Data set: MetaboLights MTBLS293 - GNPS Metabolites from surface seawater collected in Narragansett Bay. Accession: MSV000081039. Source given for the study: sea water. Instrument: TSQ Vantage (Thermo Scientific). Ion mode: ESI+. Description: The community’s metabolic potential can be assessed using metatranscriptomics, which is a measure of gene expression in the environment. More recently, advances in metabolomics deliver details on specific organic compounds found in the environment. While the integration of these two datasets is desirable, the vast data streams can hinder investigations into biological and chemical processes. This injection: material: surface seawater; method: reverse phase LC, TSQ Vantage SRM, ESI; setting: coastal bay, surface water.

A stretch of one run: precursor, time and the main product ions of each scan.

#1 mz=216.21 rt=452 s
- INTENSE (over 33%): 171.1091,175.0119,197.9944,199.0886
- MODERATE (8 to 33%): 181.0203
- FAINT (up to 8%): 68.0984,110.0840,114.0809,127.8979,134.0084,138.0182,143.1591,149.0491,156.9006,170.1761,172.0644,173.0144,179.9891,188.0700,188.8454,192.7881,201.2237

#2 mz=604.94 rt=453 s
- INTENSE (over 33%): 412.1735,455.9640,457.8149,498.4713,514.4648,522.2129,580.2563,581.3030,586.2170,587.1988,595.7137,596.2386
- MODERATE (8 to 33%): 339.3670,343.3672,344.3859,387.2782,390.0319,442.2928,497.0090,519.2478,595.1720,598.6635

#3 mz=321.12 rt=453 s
- INTENSE (over 33%): 155.9635,261.0140,275.0861,285.0913,303.1491,314.6619
- MODERATE (8 to 33%): 148.9243,170.9583,257.0137,263.1791,276.7771,279.8198,308.7584
- FAINT (up to 8%): 113.0461,189.0746,237.1377,249.2560,267.0577,278.9521,298.1730,304.0886,312.1765

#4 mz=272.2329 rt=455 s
- INTENSE (over 33%): 228.1008
- MODERATE (8 to 33%): 227.1256,231.0127,240.9838,254.9366
- FAINT (up to 8%): 161.1482,162.8788,187.0289,191.0117,231.9024,237.0705,250.1144,257.0785,259.2010,266.8792

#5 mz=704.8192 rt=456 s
- INTENSE (over 33%): 558.2491,659.4349,696.0034
- MODERATE (8 to 33%): 550.0215,559.3021,585.1436,621.2001,660.2623,687.1746
- FAINT (up to 8%): 270.9157,289.0816,384.9209,403.0111,533.2719,540.3985,551.3013,582.0836,596.5034,598.8543,622.0176,687.9817,696.9011

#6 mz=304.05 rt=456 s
- INTENSE (over 33%): 262.8228,268.9539,286.3470,287.0664
- MODERATE (8 to 33%): 115.9330,127.0372,130.8722,150.1694,167.1552,214.1893,219.1557,240.0190,245.1531,259.9227,262.0667,267.9336,276.1271,281.0910,285.1276
- FAINT (up to 8%): 224.8667,225.9264,256.9489

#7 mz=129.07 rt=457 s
- INTENSE (over 33%): 100.9060,110.9634,111.9999,119.9523
- MODERATE (8 to 33%): 84.0324,87.9363,99.1125,101.9902,108.9022
- FAINT (up to 8%): 54.9181,57.0054,68.0286,69.9741,72.0068,85.9977,86.8689,126.1661

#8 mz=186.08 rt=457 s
- INTENSE (over 33%): 144.8899,168.1614
- MODERATE (8 to 33%): 58.0447,106.0056,130.1685,140.8421,144.0016,154.1839,158.0585,165.1942,169.1543,177.0721
- FAINT (up to 8%): 83.0347,85.9987,87.9636,100.0523,112.1223,115.9917,124.8625,126.0334,128.1199,142.0309

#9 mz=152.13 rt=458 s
- INTENSE (over 33%): 107.9152,111.1073,134.9934,140.0309
- MODERATE (8 to 33%): 89.0873,109.0357,110.0668,133.9545
- FAINT (up to 8%): 104.9209,106.1045,106.8765,121.9493,125.1311,131.9463

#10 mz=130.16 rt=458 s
- INTENSE (over 33%): 73.9142,108.9538,117.8650
- MODERATE (8 to 33%): 56.9470,77.0109,83.9360,101.9932,111.9251,112.8778
- FAINT (up to 8%): 71.8887,84.9628,86.9467,87.9238,95.0833,98.8904,99.9606,126.8463

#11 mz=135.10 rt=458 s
- INTENSE (over 33%): 88.9134,116.9058
- MODERATE (8 to 33%): 106.8882
- FAINT (up to 8%): 62.9306,93.0953

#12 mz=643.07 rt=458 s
- INTENSE (over 33%): 301.1715,337.4153,455.4250,480.1657,508.0024,529.7564,549.1605,554.3965,560.1126,578.4993,598.7529,605.1704,607.0566,624.4505,625.2202,635.3260
- MODERATE (8 to 33%): 399.2735,505.9547,589.3418,594.3055,621.9490,630.2637

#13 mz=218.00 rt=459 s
- INTENSE (over 33%): 176.9784,199.1149,201.0869
- MODERATE (8 to 33%): 86.0103,87.9875,110.8481,155.1958,156.1449,158.0382,172.0492,176.1851,183.2252,185.0545,187.1989,194.0583,195.1594,197.0811,199.9581
- FAINT (up to 8%): 72.8861,111.9194,144.1662,157.1972

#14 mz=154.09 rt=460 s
- INTENSE (over 33%): 109.9345,125.8872,132.9588,136.0006
- MODERATE (8 to 33%): 72.0408,108.1329,108.9475,112.0823,137.0063
- FAINT (up to 8%): 70.0487,76.9485,98.0193,111.0877,112.8715,122.9664

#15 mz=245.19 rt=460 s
- INTENSE (over 33%): 85.9802
- MODERATE (8 to 33%): 132.0483,199.0931,227.0429
- FAINT (up to 8%): 187.0507

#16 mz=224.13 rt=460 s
- INTENSE (over 33%): 164.9725,177.9058,179.0506,182.9537,206.9784
- MODERATE (8 to 33%): 92.9242,121.0895,167.0409,201.0001,206.1296,207.9093
- FAINT (up to 8%): 96.1145,97.0709,106.9120,139.0851,152.0832,180.0642,182.1396,195.0397,196.1671,205.0849,217.0355

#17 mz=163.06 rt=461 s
- INTENSE (over 33%): 116.9528,120.9042
- MODERATE (8 to 33%): 90.8629,121.8802
- FAINT (up to 8%): 98.9289,106.9588,114.9510,118.9638,119.9476,138.9097,139.9638,141.8607,144.8906

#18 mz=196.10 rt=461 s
- INTENSE (over 33%): 154.9468,160.9817,178.0356,179.1564
- MODERATE (8 to 33%): 105.0953,134.1179,135.0504,153.9951
- FAINT (up to 8%): 69.9069,81.0730,83.9035,111.0070,118.9748,138.0973,140.0330,149.8705,151.1277,164.9867,168.0117,174.8762,183.7775,185.1676

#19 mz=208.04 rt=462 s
- INTENSE (over 33%): 117.0785,166.8245,184.9832,190.1257,190.8596
- MODERATE (8 to 33%): 148.9504,152.1739,166.0045,178.0913,180.1762,187.0544
- FAINT (up to 8%): 108.1206,111.1479,114.1271,116.0352,123.9617,138.0116,150.1577,162.1239,163.0375,171.8419,179.1801

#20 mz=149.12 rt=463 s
- INTENSE (over 33%): 116.8876,127.8790,136.8582
- MODERATE (8 to 33%): 59.0319,91.0016,92.9732,104.1152,114.8905,120.9712,131.9863
- FAINT (up to 8%): 80.9431,99.0239,102.9876,105.0739,107.0345,108.0317,118.8400

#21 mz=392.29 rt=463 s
- INTENSE (over 33%): 148.9086,150.0567,280.0887
- MODERATE (8 to 33%): 166.8194,278.7184
- FAINT (up to 8%): 168.0133,243.0992,261.2640,261.8682,277.2269,279.2628,308.0439,326.0446,351.0838,375.2215,385.2916

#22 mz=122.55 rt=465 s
- INTENSE (over 33%): 94.8775,100.9317,104.1097,110.8683
- MODERATE (8 to 33%): 66.9936,68.9486,80.9075,94.0294,101.9649,105.0833,105.9787

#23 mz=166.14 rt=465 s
- INTENSE (over 33%): 119.9393,149.0464
- MODERATE (8 to 33%): 124.9161,125.9464,138.1291,145.9977,148.0214,157.0267
- FAINT (up to 8%): 84.0416,109.1109,109.8663,111.9005,114.0582,124.0384,129.9219,139.0916

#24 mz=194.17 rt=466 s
- INTENSE (over 33%): 152.9050
- MODERATE (8 to 33%): 134.9522,151.9152,166.0807
- FAINT (up to 8%): 57.9130,99.9070,117.0984,138.0454,149.0714,170.9160,172.9464,176.0945,177.0489,185.1059

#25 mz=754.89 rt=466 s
- INTENSE (over 33%): 477.0262,524.2048,550.3102,567.9703,626.0464,645.9373,666.7512,719.3674,732.8717,745.4135,746.3064
- MODERATE (8 to 33%): 473.0991,504.2310,506.3337,525.0889,551.4021,599.4259,605.0056,647.2466,691.5488,713.4707,736.5233

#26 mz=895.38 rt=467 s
- INTENSE (over 33%): 745.1645,780.2530,812.4811,876.4210,877.2131
- MODERATE (8 to 33%): 254.2768,634.3641,691.1237,714.6068,822.1122,828.7768,829.4652
- FAINT (up to 8%): 467.2147,649.4167

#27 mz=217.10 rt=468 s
- INTENSE (over 33%): 143.9857
- MODERATE (8 to 33%): 171.0013,173.0188
- FAINT (up to 8%): 144.9496,174.8739,188.0992,198.9802,208.0180

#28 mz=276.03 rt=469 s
- INTENSE (over 33%): 234.9154,259.0035
- MODERATE (8 to 33%): 142.1667,195.1116,205.0465,223.0049,233.9810,240.9621,258.0955
- FAINT (up to 8%): 84.9468,150.9263,165.9492,169.0302,169.8054,194.1690,196.1637,198.1475,212.9217,244.0713,247.0881,248.0541,255.0191

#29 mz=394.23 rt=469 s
- INTENSE (over 33%): 212.9605,261.0961
- MODERATE (8 to 33%): 185.0021,294.3015,341.1397,358.8865,373.1896,375.8165,378.1461
- FAINT (up to 8%): 134.0614,169.9489,182.0923,204.9740,215.0565,232.9461,247.2330,280.9904,315.1582,321.3281,344.0304,376.9259,379.1381

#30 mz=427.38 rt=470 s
- INTENSE (over 33%): 268.9826,286.9669
- MODERATE (8 to 33%): 128.9314,251.0394,260.8009,347.6639,379.0450,409.2169
- FAINT (up to 8%): 172.9680,244.8139,259.2138,301.2072,301.9633,314.8901,343.9788,345.6787,346.9695,364.1314,382.0697,383.1367,396.1478,414.8890

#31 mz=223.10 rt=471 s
- INTENSE (over 33%): 176.9589
- MODERATE (8 to 33%): 177.8785,204.9669
- FAINT (up to 8%): 163.0685,165.1845,178.9777,180.9798,181.9298,195.1182,207.0687

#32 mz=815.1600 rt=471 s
- INTENSE (over 33%): 461.0534,497.9915,564.4140,574.7098,626.4055,640.2904,685.3188,689.6996,700.4074,765.8392,798.3842
- MODERATE (8 to 33%): 442.1666,513.9567,549.4712,601.9470,687.3701,699.1938,796.9447
- FAINT (up to 8%): 613.4167,805.8334

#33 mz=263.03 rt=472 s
- INTENSE (over 33%): 216.9646
- MODERATE (8 to 33%): 245.0108
- FAINT (up to 8%): 116.0073,220.0767,220.9314,257.8279

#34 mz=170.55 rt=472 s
- INTENSE (over 33%): 88.9308
- MODERATE (8 to 33%): 71.9053,149.8891,151.9896,153.1364
- FAINT (up to 8%): 85.9782,110.9942,123.9324,124.9878,128.9939,129.9412,161.0756

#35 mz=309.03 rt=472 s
- INTENSE (over 33%): 263.1378,267.7336,291.0302
- MODERATE (8 to 33%): 173.0170,175.0841,199.2102,226.9085,245.1168,265.0922,268.2756,270.1745,274.1945,296.9113
- FAINT (up to 8%): 132.1314,177.1140,222.2813,230.8480,232.8179,239.1978,249.1651,264.1477,290.0334

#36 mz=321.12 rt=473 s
- INTENSE (over 33%): 260.9389,274.9696,285.2070,303.1240
- MODERATE (8 to 33%): 149.0053,156.1004,195.0468,209.0986,232.1170,250.3079
- FAINT (up to 8%): 99.9674,158.9951,188.9498,236.1135,249.1154,277.2371,278.9332,280.0690,297.7213,299.8674,300.8271,312.7440

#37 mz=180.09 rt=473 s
- INTENSE (over 33%): 162.0838,162.9977
- MODERATE (8 to 33%): 134.0822,137.9035,138.8356,152.0599
- FAINT (up to 8%): 86.8997,87.9573,117.0698,123.0906

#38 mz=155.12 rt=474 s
- INTENSE (over 33%): 72.8892,108.9381,136.9697
- MODERATE (8 to 33%): 95.0806,99.0030,110.9342,111.9716,112.8428,125.1314,128.0894,138.0582
- FAINT (up to 8%): 92.9311,96.9868,130.9726

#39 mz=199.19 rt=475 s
- INTENSE (over 33%): 157.8481,181.0034
- MODERATE (8 to 33%): 82.0279,83.0165,84.0370,94.9541,97.0633,97.9314,107.0311,111.0649,122.1273,124.8813,128.9622,152.8895,157.1076,160.8785,163.1783,182.0338
- FAINT (up to 8%): 81.0656,108.0365,134.9444,139.0217

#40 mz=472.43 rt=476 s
- INTENSE (over 33%): 324.0737,382.9933,404.3841,408.3597,420.1378,427.2155,435.7758,436.8015,453.6600,454.2388,455.2018,463.1533,464.0238
- MODERATE (8 to 33%): 185.9735,228.1051,312.1115,357.2382,358.8139,391.7264,406.2177,415.2420,424.3371

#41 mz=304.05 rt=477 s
- INTENSE (over 33%): 188.1072,205.0741,217.2291,227.1477,240.9931,259.1381,262.9528,268.0556,269.1218,285.3224,286.1232,287.0754
- MODERATE (8 to 33%): 187.1485,190.2185,209.8238,213.0352,223.0273,233.0859,267.1229,272.1168,280.6972,295.3058

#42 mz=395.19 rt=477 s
- INTENSE (over 33%): 377.1024
- MODERATE (8 to 33%): 233.0424,262.9564,335.9886,349.1203,351.1808,353.8649,386.3389
- FAINT (up to 8%): 216.8956,282.1796,294.8980,316.9579,321.0360,326.6974,329.0922,329.7749,332.3188,336.9308,341.0131,352.0233,360.1891,377.8633

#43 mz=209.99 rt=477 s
- INTENSE (over 33%): 168.9080,191.8689,193.2117,194.0547
- MODERATE (8 to 33%): 125.1282,141.9445,150.1333,154.0879,164.1667,182.0580,191.1387,195.0923
- FAINT (up to 8%): 70.9512,94.9510,121.9974,130.1500,148.9719,167.1682,174.1587,179.0687,180.0650,197.8323

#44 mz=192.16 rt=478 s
- INTENSE (over 33%): 118.9877,149.8370,150.8265,174.0157
- MODERATE (8 to 33%): 149.1053,161.8790,164.0224,164.9942,168.9965,171.0599,182.9158
- FAINT (up to 8%): 71.9184,147.0155,160.0788,168.1213,174.8687

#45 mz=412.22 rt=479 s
- INTENSE (over 33%): 366.1421,377.0677,393.9580,395.0447,403.1739
- MODERATE (8 to 33%): 215.0517,269.0615,296.0569,298.1573,308.0603,321.1416,340.2620,348.9140,352.7529,355.7949,368.2347,371.1190,381.2332,385.1894,394.4738,396.3160,404.3042

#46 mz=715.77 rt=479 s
- INTENSE (over 33%): 312.2574,349.2618,454.2793,498.2387,513.3618,513.9944,552.6301,565.2397,569.1031,626.4973,671.9153,682.6229,698.1629
- MODERATE (8 to 33%): 375.3708,397.9586,470.8192,487.8729,528.8634,596.9493,625.2879,629.3745,706.8612

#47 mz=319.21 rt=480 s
- INTENSE (over 33%): 171.0207,301.1917
- MODERATE (8 to 33%): 277.7941
- FAINT (up to 8%): 131.1598,161.0723,221.0638,230.0145,235.1449,252.0735,272.1622,283.2193,284.1477,287.0316

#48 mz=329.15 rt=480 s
- INTENSE (over 33%): 135.9257,312.0864
- MODERATE (8 to 33%): 119.1327,165.9672,206.0771,283.0137,311.0189
- FAINT (up to 8%): 118.1255,120.0149,181.0376,184.9373,259.0769,269.1710,284.2819,286.8082,293.1643,297.1278,299.0835,315.6636

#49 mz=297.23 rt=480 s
- INTENSE (over 33%): 149.0026,279.1356
- MODERATE (8 to 33%): 216.0872,237.0841,251.0101,254.9583,260.9317,290.2823
- FAINT (up to 8%): 137.1785,160.9125,180.9371,183.1673,208.0754,239.0816,241.2084,255.9285,263.7145,281.0602,288.8470,290.8895

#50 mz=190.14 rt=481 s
- INTENSE (over 33%): 148.9628,160.0089,162.0131,168.9859,171.9518,181.0052
- MODERATE (8 to 33%): 138.9489,148.0602,151.0405,158.0305,160.8798,165.9923,167.9794,172.8866,177.8835
- FAINT (up to 8%): 82.9144,108.9638,144.9961,152.9277,158.8400,175.0056,176.0402

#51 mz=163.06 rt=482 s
- INTENSE (over 33%): 116.9051,120.8680
- MODERATE (8 to 33%): 119.9339,121.8748,144.9561
- FAINT (up to 8%): 90.9506,98.9972,106.9734,114.9118,126.9582,135.0949,138.9007,154.0841

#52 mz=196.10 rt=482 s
- INTENSE (over 33%): 153.9235,154.8158,160.9958,175.0713,178.9646,196.1022
- MODERATE (8 to 33%): 92.9607,95.0219,151.1065,152.0483,153.1354,178.1251
- FAINT (up to 8%): 70.0127,83.8994,112.0045,133.0515,138.0063,163.1612,163.9160,179.9298,183.9045,187.1671

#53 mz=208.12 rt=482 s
- INTENSE (over 33%): 166.9521,184.8550,190.0949,198.8642
- MODERATE (8 to 33%): 110.0559,138.1622,148.1115,149.0348,152.1294,163.1263,163.9945,166.2017,180.2208,191.1358
- FAINT (up to 8%): 112.0899,120.1554,124.0409,145.0379,165.1508,170.8300,182.9744,187.0855

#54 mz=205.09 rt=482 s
- INTENSE (over 33%): 148.8289,159.1044,160.0295,187.0988,188.0139
- MODERATE (8 to 33%): 121.0288,136.1447,145.0603,161.8434,163.1079,168.0830,176.8980,177.9927,188.8664,189.8683,196.0228
- FAINT (up to 8%): 99.8613,106.9529,119.0265,132.0707,146.1101,178.8645

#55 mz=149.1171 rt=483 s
- INTENSE (over 33%): 72.8879,116.9744,130.9847
- MODERATE (8 to 33%): 58.8894

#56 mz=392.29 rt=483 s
- INTENSE (over 33%): 148.9507,149.8805,279.8023
- MODERATE (8 to 33%): 166.9339,167.9525,210.9807,261.8172,278.9078,307.9451
- FAINT (up to 8%): 140.1322,182.0549,201.0756,233.0380,261.0825,312.1337,342.3109,351.1739,356.2395,374.0399,374.9641,382.9278,385.9036

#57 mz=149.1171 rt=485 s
- INTENSE (over 33%): 72.8860,118.0459,131.9480
- MODERATE (8 to 33%): 116.8806
- FAINT (up to 8%): 59.0565,59.9821,122.1610,133.1345

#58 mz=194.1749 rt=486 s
- INTENSE (over 33%): 152.8345
- MODERATE (8 to 33%): 99.9138,134.9435,148.9615,151.9454,173.0898,177.1436
- FAINT (up to 8%): 57.9323,138.0025,149.8775,158.1429,171.0161,176.1809,179.1628,185.0911

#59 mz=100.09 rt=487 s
- INTENSE (over 33%): 71.9656
- MODERATE (8 to 33%): 56.9458,69.8933,73.0429,83.0789
- FAINT (up to 8%): 58.9561,69.0000,78.9556,82.0833

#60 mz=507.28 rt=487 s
- INTENSE (over 33%): 471.0217,489.1595
- MODERATE (8 to 33%): 417.3621,453.2058
- FAINT (up to 8%): 247.2094,297.3646,317.2174,351.1077,359.1466,399.2393,418.1145,435.2717,463.9283,469.9146,480.7351,488.3704,495.9858
